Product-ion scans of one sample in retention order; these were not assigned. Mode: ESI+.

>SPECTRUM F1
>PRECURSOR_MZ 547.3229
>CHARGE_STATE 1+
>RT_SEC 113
87.045 <12>
114.092 <40>
155.070 <31>
158.118 <100>
159.121 <10>
303.144 <19>
547.322 <30>

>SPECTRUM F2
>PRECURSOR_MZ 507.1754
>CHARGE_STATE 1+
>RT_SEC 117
114.092 <10>
163.028 <22>
181.038 <8>
273.064 <100>
274.072 <12>
274.095 <4>
291.075 <42>
292.077 <6>

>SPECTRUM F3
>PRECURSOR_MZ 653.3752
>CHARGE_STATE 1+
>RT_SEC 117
114.092 <43>
155.070 <10>
158.118 <100>
159.123 <10>
173.083 <4>
175.087 <29>
193.100 <5>
222.164 <5>
409.196 <4>
653.375 <32>

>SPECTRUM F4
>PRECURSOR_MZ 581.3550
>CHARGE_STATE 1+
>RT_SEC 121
114.092 <40>
158.118 <100>
159.121 <9>
175.050 <5>
193.061 <9>
193.097 <7>
219.076 <7>
237.087 <70>
238.090 <10>
245.186 <10>
319.165 <6>
337.176 <4>
581.354 <39>

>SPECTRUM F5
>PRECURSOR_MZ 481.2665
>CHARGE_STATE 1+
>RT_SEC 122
114.092 <43>
158.118 <100>
159.121 <9>
193.097 <22>
237.087 <81>
238.090 <13>
245.186 <10>
481.267 <29>

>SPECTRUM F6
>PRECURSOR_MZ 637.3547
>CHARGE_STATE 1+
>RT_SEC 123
114.092 <37>
155.073 <3>
158.118 <100>
159.121 <9>
637.354 <22>

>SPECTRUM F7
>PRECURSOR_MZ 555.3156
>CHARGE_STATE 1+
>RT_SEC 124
145.074 <17>
189.064 <8>
289.152 <100>
290.155 <18>

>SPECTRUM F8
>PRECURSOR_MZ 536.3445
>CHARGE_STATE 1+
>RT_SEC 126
114.092 <40>
158.118 <100>
159.121 <9>
219.076 <92>
220.079 <12>
245.186 <8>
292.165 <45>
293.169 <8>
463.265 <4>
536.344 <36>

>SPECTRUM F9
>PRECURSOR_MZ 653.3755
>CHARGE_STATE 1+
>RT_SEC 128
114.092 <44>
155.070 <8>
158.118 <100>
159.121 <10>
173.081 <5>
175.087 <31>
176.090 <3>
193.097 <6>
409.197 <5>
653.375 <27>

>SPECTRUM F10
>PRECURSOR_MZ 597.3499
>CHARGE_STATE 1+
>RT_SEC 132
114.092 <38>
158.117 <100>
159.121 <8>
175.050 <3>
193.061 <5>
193.098 <4>
216.122 <3>
219.076 <30>
220.080 <4>
237.087 <22>
238.090 <3>
245.185 <10>
277.118 <7>
353.170 <20>
354.173 <4>
597.349 <33>

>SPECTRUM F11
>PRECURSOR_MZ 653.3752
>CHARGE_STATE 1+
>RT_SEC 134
114.092 <41>
155.070 <6>
158.118 <100>
159.121 <9>
173.081 <4>
175.087 <31>
193.097 <5>
409.196 <6>
653.375 <31>

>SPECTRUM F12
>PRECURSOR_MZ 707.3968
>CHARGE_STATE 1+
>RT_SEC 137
111.045 <7>
114.092 <39>
155.070 <18>
158.118 <100>
159.121 <9>
173.081 <10>
229.107 <5>
425.180 <4>
707.396 <30>

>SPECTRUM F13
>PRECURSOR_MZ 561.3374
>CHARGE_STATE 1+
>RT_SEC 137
101.060 <13>
114.092 <41>
155.070 <34>
156.074 <4>
158.118 <100>
159.121 <10>
317.159 <15>
318.163 <3>
561.339 <29>

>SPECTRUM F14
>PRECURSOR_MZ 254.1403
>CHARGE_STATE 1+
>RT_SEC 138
89.060 <11>
106.065 <13>
107.072 <10>
108.070 <4>
114.092 <10>
121.076 <14>
123.092 <20>
124.076 <11>
149.071 <100>
150.075 <7>
158.120 <3>
167.082 <4>
171.102 <5>
175.089 <7>
180.107 <8>
193.097 <22>
193.137 <4>
219.113 <15>
237.124 <7>
254.141 <4>

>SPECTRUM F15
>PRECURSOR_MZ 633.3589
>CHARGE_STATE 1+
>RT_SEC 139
111.044 <4>
114.092 <37>
155.070 <29>
158.118 <100>
159.121 <9>
173.081 <10>
217.107 <4>
389.180 <14>
633.359 <34>

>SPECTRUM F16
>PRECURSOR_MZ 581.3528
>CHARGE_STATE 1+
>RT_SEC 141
114.092 <35>
158.118 <100>
159.121 <9>
175.050 <4>
193.061 <13>
193.097 <6>
219.076 <5>
237.087 <54>
238.090 <7>
245.186 <9>
301.059 <13>
319.070 <5>
319.165 <10>
337.176 <10>
581.354 <34>

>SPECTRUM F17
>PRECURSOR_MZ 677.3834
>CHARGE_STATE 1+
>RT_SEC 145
111.044 <4>
114.092 <39>
155.070 <34>
156.074 <3>
158.118 <100>
159.121 <9>
173.081 <7>
217.107 <5>
433.206 <8>
677.385 <27>

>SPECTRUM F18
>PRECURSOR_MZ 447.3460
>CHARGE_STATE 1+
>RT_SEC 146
89.061 <9>
103.077 <8>
114.092 <13>
123.092 <12>
149.073 <19>
155.072 <9>
158.120 <9>
163.030 <3>
167.120 <11>
193.098 <23>
194.104 <7>
273.067 <4>
301.059 <100>
302.068 <9>
319.070 <39>

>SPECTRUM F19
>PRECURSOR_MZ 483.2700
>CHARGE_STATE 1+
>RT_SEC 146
83.086 <20>
149.071 <14>
167.081 <100>
168.085 <10>
249.159 <11>

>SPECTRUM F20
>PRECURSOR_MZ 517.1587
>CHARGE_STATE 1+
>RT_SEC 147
273.064 <4>
301.059 <100>
302.063 <15>
319.070 <34>
320.073 <5>

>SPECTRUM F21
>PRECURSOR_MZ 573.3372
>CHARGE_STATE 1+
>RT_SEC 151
113.060 <15>
114.092 <40>
155.070 <36>
156.074 <3>
158.118 <100>
159.121 <8>
329.159 <12>
573.338 <26>

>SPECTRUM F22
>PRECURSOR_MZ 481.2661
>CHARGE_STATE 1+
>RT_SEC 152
114.092 <39>
149.071 <4>
158.118 <100>
159.121 <8>
167.081 <17>
193.097 <34>
194.100 <4>
237.087 <77>
238.090 <11>
245.186 <11>
437.276 <14>
438.279 <5>
481.265 <14>

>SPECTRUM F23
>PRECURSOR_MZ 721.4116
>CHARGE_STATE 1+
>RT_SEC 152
111.044 <5>
114.092 <40>
155.070 <31>
158.117 <100>
159.121 <9>
173.081 <8>
217.107 <5>
477.232 <3>
721.411 <23>

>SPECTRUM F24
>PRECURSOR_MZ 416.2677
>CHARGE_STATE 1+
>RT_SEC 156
89.061 <8>
101.060 <6>
103.076 <100>
104.079 <6>
109.032 <9>
114.092 <17>
123.092 <9>
135.047 <29>
147.047 <16>
147.102 <56>
148.107 <6>
149.071 <10>
155.070 <8>
158.117 <10>
167.120 <6>
173.081 <7>
179.076 <7>
235.100 <9>
297.140 <5>
353.199 <13>
370.230 <6>
371.221 <8>

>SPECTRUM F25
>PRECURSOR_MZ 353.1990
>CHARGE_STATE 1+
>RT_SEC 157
89.060 <8>
95.016 <8>
99.044 <9>
103.076 <100>
109.032 <7>
111.046 <5>
114.092 <15>
123.092 <5>
133.088 <5>
135.047 <7>
147.047 <7>
147.102 <16>
149.071 <4>
155.070 <6>
158.117 <15>
173.084 <3>
193.097 <5>

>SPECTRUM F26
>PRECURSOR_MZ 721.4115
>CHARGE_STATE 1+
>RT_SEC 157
111.044 <5>
114.092 <38>
155.070 <28>
158.118 <100>
159.121 <9>
173.081 <8>
217.107 <5>
477.232 <4>
721.411 <30>

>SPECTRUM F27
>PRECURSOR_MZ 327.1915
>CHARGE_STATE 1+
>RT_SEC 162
89.060 <6>
114.092 <11>
117.091 <7>
123.092 <12>
149.071 <12>
149.107 <14>
158.117 <5>
175.087 <32>
176.091 <4>
179.082 <3>
192.079 <7>
193.097 <100>
194.100 <15>
207.066 <18>
207.113 <4>
211.108 <37>
212.112 <6>
215.176 <3>
250.118 <5>
251.139 <32>
252.142 <6>
327.196 <11>

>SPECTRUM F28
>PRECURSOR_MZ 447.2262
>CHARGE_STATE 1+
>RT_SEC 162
89.060 <20>
103.076 <19>
107.072 <10>
114.092 <12>
122.084 <7>
123.092 <38>
133.088 <6>
147.104 <5>
149.071 <98>
149.109 <9>
150.075 <10>
155.070 <9>
158.117 <14>
167.084 <8>
167.118 <100>
168.121 <13>
175.089 <14>
193.097 <66>
194.100 <9>
219.080 <5>
255.133 <21>
341.167 <7>

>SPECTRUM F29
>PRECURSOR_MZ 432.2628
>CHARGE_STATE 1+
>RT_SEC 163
83.050 <6>
95.016 <6>
103.076 <73>
104.079 <4>
109.032 <4>
111.044 <14>
114.092 <5>
127.075 <5>
129.055 <5>
135.047 <8>
147.047 <13>
147.101 <18>
155.070 <100>
156.074 <7>
158.117 <4>
173.081 <21>
179.073 <7>
191.073 <9>
217.107 <15>
235.099 <3>
389.180 <9>

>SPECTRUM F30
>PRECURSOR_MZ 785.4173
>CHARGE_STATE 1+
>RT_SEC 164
111.044 <3>
114.092 <37>
155.070 <13>
158.118 <100>
159.121 <8>
173.081 <6>
217.107 <4>
219.076 <19>
261.133 <4>
325.139 <6>
785.417 <21>

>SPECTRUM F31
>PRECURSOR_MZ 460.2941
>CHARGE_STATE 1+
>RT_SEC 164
87.046 <4>
89.061 <5>
95.017 <6>
101.061 <5>
103.076 <100>
104.079 <7>
114.092 <65>
123.092 <62>
135.047 <10>
147.047 <17>
147.101 <36>
149.071 <16>
158.120 <10>
179.073 <12>
191.073 <13>
192.079 <5>
235.100 <9>
271.156 <10>
297.139 <4>
314.160 <8>
397.232 <5>
415.241 <4>

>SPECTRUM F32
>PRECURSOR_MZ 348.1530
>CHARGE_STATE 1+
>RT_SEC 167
89.060 <2>
111.044 <2>
114.092 <5>
123.092 <2>
155.070 <3>
157.083 <3>
158.118 <2>
173.081 <3>
175.045 <5>
175.086 <1>
188.079 <23>
189.083 <2>
214.059 <3>
217.107 <5>
232.069 <45>
233.072 <6>
331.126 <2>
333.154 <3>
348.153 <100>

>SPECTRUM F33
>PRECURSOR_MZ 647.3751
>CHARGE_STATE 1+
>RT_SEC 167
111.044 <5>
114.092 <42>
155.070 <38>
156.074 <3>
158.118 <100>
159.121 <9>
163.028 <3>
187.096 <8>
191.023 <4>
367.070 <3>
403.196 <11>
647.375 <27>

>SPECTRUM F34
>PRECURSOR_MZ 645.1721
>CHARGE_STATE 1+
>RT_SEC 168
114.092 <8>
119.002 <7>
137.012 <3>
145.017 <6>
155.070 <7>
158.118 <23>
163.028 <61>
164.031 <3>
181.038 <16>
191.023 <92>
192.026 <5>
209.033 <16>
365.065 <100>
366.069 <19>
383.076 <19>

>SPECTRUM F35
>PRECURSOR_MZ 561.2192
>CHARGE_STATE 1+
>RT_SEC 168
89.060 <24>
107.071 <50>
175.050 <7>
193.061 <6>
193.097 <20>
219.076 <100>
220.080 <14>
237.087 <56>
238.090 <7>
281.113 <45>
282.116 <8>

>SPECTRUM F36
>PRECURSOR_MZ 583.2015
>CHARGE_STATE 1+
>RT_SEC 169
303.095 <100>
304.098 <17>

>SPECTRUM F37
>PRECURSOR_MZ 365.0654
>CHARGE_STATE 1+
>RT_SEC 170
83.086 <6>
84.960 <9>
100.991 <7>
114.092 <9>
119.002 <18>
123.092 <4>
137.012 <9>
145.017 <9>
149.071 <3>
155.070 <3>
158.117 <10>
163.028 <100>
164.031 <5>
181.038 <28>
191.023 <99>
192.026 <6>
209.033 <19>
365.066 <33>

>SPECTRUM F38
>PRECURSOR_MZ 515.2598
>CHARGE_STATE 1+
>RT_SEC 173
89.060 <14>
111.044 <31>
114.092 <16>
129.055 <11>
149.071 <9>
155.070 <67>
156.074 <8>
158.117 <17>
173.081 <60>
175.087 <81>
176.090 <9>
193.097 <100>
194.101 <12>
217.107 <63>
218.110 <9>
219.116 <7>
237.123 <32>
261.133 <21>
299.160 <24>
303.134 <10>
409.197 <25>
515.260 <46>

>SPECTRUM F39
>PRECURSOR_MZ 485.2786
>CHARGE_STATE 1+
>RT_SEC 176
77.007 <4>
87.046 <3>
89.060 <7>
95.016 <21>
103.076 <100>
104.080 <4>
114.092 <16>
117.093 <4>
121.032 <6>
123.092 <12>
133.088 <4>
145.070 <4>
147.047 <29>
147.102 <15>
155.072 <4>
158.117 <20>
165.058 <6>
185.120 <6>
191.073 <7>
215.121 <4>
233.128 <6>
241.179 <10>

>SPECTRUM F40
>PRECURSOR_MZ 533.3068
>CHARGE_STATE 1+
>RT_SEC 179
87.045 <4>
89.060 <63>
90.063 <3>
103.076 <96>
104.079 <6>
107.070 <3>
114.092 <3>
133.086 <46>
134.090 <4>
147.101 <35>
148.105 <3>
149.071 <12>
175.086 <6>
177.112 <14>
193.097 <100>
194.101 <13>
385.243 <16>
386.245 <3>
533.306 <24>

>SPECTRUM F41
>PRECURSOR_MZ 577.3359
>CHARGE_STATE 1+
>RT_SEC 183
87.045 <5>
89.060 <67>
90.063 <4>
103.076 <98>
104.079 <6>
133.086 <51>
134.090 <3>
147.102 <38>
149.071 <10>
175.086 <8>
177.112 <13>
193.097 <100>
194.101 <12>
429.269 <9>
577.336 <15>

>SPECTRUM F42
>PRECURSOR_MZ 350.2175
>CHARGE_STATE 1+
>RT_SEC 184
83.050 <6>
87.045 <6>
99.044 <4>
101.060 <5>
111.044 <33>
114.092 <6>
129.055 <13>
135.081 <4>
155.070 <35>
156.074 <5>
173.081 <44>
174.087 <5>
181.086 <9>
185.081 <15>
199.096 <8>
217.107 <100>
218.110 <14>
227.091 <18>
271.117 <6>
305.159 <4>
333.154 <36>
334.158 <9>

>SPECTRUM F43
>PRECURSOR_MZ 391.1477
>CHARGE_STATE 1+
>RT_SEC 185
114.092 <5>
149.023 <100>
150.027 <9>
167.034 <10>
319.116 <7>
347.158 <4>
391.147 <89>

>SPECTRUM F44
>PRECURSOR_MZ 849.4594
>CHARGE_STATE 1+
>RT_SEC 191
111.044 <5>
114.092 <41>
155.070 <29>
158.118 <100>
159.121 <8>
173.081 <13>
217.107 <7>
605.280 <3>
849.459 <22>

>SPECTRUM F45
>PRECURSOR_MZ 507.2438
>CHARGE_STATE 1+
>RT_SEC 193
83.050 <20>
101.060 <14>
111.044 <72>
114.092 <16>
123.082 <10>
123.093 <12>
129.055 <41>
147.065 <11>
155.070 <100>
156.074 <8>
158.120 <10>
173.081 <71>
174.084 <8>
185.081 <7>
199.097 <6>
217.107 <57>
218.110 <7>
229.107 <21>
273.133 <8>
389.182 <8>
433.206 <10>
507.240 <8>

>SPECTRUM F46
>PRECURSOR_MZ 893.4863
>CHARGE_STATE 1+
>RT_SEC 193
111.044 <5>
114.092 <41>
155.070 <31>
158.117 <100>
159.121 <8>
173.081 <7>
217.107 <7>
893.484 <16>

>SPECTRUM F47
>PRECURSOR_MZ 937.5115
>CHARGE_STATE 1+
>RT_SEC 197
111.044 <6>
114.092 <41>
155.070 <32>
158.118 <100>
159.121 <9>
173.081 <8>
217.107 <5>
937.511 <14>

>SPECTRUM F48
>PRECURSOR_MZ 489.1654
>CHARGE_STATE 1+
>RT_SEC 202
89.060 <4>
103.076 <4>
114.092 <6>
123.092 <3>
145.017 <4>
149.071 <4>
155.070 <5>
158.117 <7>
163.028 <26>
181.038 <6>
207.054 <5>
251.080 <100>
252.083 <10>
255.053 <7>
273.064 <36>
274.067 <5>
291.075 <9>
317.091 <5>
361.117 <35>
362.120 <6>
489.165 <76>

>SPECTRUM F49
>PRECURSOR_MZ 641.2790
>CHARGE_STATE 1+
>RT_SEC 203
114.093 <1>
158.120 <1>
293.142 <1>
333.068 <1>
337.126 <1>
345.152 <3>
407.177 <1>
431.150 <1>
493.215 <5>
494.218 <1>
519.124 <1>
519.195 <17>
520.197 <6>
641.279 <100>

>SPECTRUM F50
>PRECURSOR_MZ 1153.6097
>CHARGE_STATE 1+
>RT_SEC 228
111.044 <6>
114.092 <41>
155.070 <32>
158.118 <100>
159.121 <8>
173.081 <7>
217.107 <4>
1153.610 <5>

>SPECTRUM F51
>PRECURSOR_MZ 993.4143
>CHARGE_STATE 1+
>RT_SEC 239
89.060 <12>
107.071 <23>
111.044 <16>
129.055 <5>
155.070 <49>
156.074 <4>
173.081 <35>
199.097 <5>
217.107 <73>
218.110 <8>
219.076 <100>
220.080 <12>
261.133 <18>
263.102 <5>
281.113 <36>
282.116 <5>
323.169 <6>
325.139 <7>
391.149 <6>
435.175 <6>
497.213 <24>
498.217 <7>

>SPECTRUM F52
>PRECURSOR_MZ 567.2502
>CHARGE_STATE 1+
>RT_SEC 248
83.050 <11>
101.060 <12>
111.044 <58>
129.055 <30>
149.071 <23>
155.070 <71>
173.081 <62>
181.062 <16>
185.081 <23>
217.107 <44>
229.107 <12>
251.080 <7>
259.107 <10>
273.064 <9>
289.112 <45>
291.143 <9>
322.117 <9>
353.135 <50>
401.180 <100>
402.184 <25>
549.244 <8>
567.253 <23>

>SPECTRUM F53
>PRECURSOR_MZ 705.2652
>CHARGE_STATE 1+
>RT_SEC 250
89.060 <6>
103.076 <14>
114.092 <11>
147.102 <5>
155.070 <20>
158.118 <25>
163.028 <23>
173.081 <5>
181.038 <6>
251.080 <100>
252.084 <10>
255.054 <9>
273.064 <64>
274.068 <9>
289.212 <7>
291.075 <18>
317.091 <7>
361.117 <49>
362.121 <8>
471.152 <4>
489.164 <10>
705.264 <85>

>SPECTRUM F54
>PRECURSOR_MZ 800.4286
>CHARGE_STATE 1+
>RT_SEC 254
83.050 <6>
89.061 <5>
111.044 <17>
129.056 <4>
155.070 <100>
156.076 <8>
158.120 <3>
173.081 <34>
199.099 <5>
217.107 <58>
218.114 <5>
261.133 <20>
389.180 <11>
433.207 <56>
434.209 <12>
477.233 <9>
605.290 <3>
649.307 <24>
650.312 <8>
693.348 <3>

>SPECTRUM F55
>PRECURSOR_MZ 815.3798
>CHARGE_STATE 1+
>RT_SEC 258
83.050 <5>
111.044 <21>
129.055 <6>
149.071 <23>
155.070 <100>
156.074 <8>
173.081 <52>
175.050 <6>
175.087 <5>
193.097 <25>
213.102 <16>
215.118 <5>
217.107 <49>
218.110 <5>
231.113 <5>
259.108 <34>
261.133 <9>
365.171 <21>
389.180 <11>
433.207 <23>
581.271 <7>
649.306 <5>

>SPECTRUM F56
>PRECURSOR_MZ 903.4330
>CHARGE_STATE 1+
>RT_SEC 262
83.050 <5>
111.044 <18>
129.055 <5>
149.071 <21>
155.070 <100>
156.074 <9>
173.081 <29>
175.050 <6>
175.087 <6>
193.097 <24>
213.102 <13>
217.107 <37>
259.108 <30>
260.111 <5>
261.133 <10>
303.134 <4>
365.170 <15>
389.180 <5>
433.207 <19>
434.210 <5>
581.271 <6>
649.306 <9>

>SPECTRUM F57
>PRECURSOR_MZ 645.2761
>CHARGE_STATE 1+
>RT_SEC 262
89.061 <15>
107.071 <22>
111.044 <32>
149.071 <76>
155.070 <100>
156.074 <9>
173.081 <45>
175.050 <12>
175.089 <11>
193.097 <60>
213.102 <17>
217.107 <86>
218.110 <11>
219.076 <89>
220.079 <12>
259.108 <37>
261.133 <12>
281.113 <19>
323.114 <21>
365.170 <45>
366.181 <12>
645.275 <14>

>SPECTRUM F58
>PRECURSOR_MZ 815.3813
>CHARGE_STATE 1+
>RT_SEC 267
83.050 <6>
111.044 <27>
129.055 <8>
149.071 <19>
155.070 <100>
156.074 <10>
173.081 <51>
175.050 <6>
193.097 <27>
213.102 <11>
217.107 <46>
218.110 <6>
231.113 <8>
259.108 <37>
260.111 <6>
261.133 <6>
303.133 <6>
365.170 <22>
366.174 <5>
389.180 <10>
433.207 <20>
581.270 <5>

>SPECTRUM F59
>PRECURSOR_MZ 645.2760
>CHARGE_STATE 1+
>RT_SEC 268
83.050 <7>
89.060 <11>
107.071 <17>
111.044 <25>
149.071 <57>
155.070 <100>
156.074 <9>
173.081 <28>
175.086 <9>
193.097 <46>
217.107 <46>
219.076 <77>
220.080 <9>
241.097 <10>
255.134 <7>
259.108 <22>
281.113 <16>
321.144 <8>
347.160 <7>
365.170 <42>
366.174 <10>
645.275 <9>

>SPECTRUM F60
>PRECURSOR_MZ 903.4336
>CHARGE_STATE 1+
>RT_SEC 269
83.050 <6>
111.044 <19>
129.055 <5>
149.071 <17>
155.070 <100>
156.074 <8>
173.081 <29>
175.050 <5>
175.087 <5>
193.097 <23>
213.102 <8>
217.107 <34>
231.113 <7>
259.108 <31>
260.111 <5>
261.133 <10>
303.134 <5>
365.170 <16>
389.180 <4>
433.207 <18>
581.270 <4>
649.306 <8>

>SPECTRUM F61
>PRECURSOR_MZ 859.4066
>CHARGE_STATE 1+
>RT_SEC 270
83.051 <6>
111.044 <17>
129.055 <6>
149.071 <15>
155.070 <100>
156.074 <7>
173.081 <35>
175.051 <4>
175.086 <11>
193.097 <24>
213.102 <7>
217.107 <40>
218.110 <4>
231.113 <5>
259.108 <29>
260.111 <4>
261.133 <11>
303.134 <8>
365.171 <14>
389.180 <14>
433.207 <14>
605.280 <7>

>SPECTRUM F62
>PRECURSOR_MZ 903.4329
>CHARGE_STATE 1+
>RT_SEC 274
83.050 <6>
111.044 <20>
129.055 <5>
149.071 <17>
155.070 <100>
156.074 <8>
173.081 <30>
175.050 <5>
175.087 <5>
193.097 <22>
213.102 <8>
217.107 <38>
231.113 <7>
259.107 <33>
260.111 <5>
261.133 <11>
303.133 <5>
365.170 <19>
389.180 <5>
433.206 <21>
581.270 <5>
649.306 <8>

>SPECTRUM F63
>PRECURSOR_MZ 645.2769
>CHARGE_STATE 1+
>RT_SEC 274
89.060 <11>
107.071 <18>
111.044 <26>
149.071 <59>
155.070 <100>
156.074 <8>
173.081 <28>
175.086 <9>
193.097 <49>
217.107 <53>
219.076 <81>
220.080 <10>
241.097 <11>
255.133 <9>
259.107 <25>
261.133 <8>
281.113 <20>
321.144 <9>
347.160 <8>
365.170 <53>
366.174 <13>
645.276 <12>

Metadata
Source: Homo sapiens
Acquired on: Q Exactive
Study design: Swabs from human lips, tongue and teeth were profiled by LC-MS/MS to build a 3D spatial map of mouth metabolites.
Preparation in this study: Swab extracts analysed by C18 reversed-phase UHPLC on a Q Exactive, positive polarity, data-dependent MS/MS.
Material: mouth swab
Method: C18 RP-UHPLC, Q Exactive, positive mode
Project: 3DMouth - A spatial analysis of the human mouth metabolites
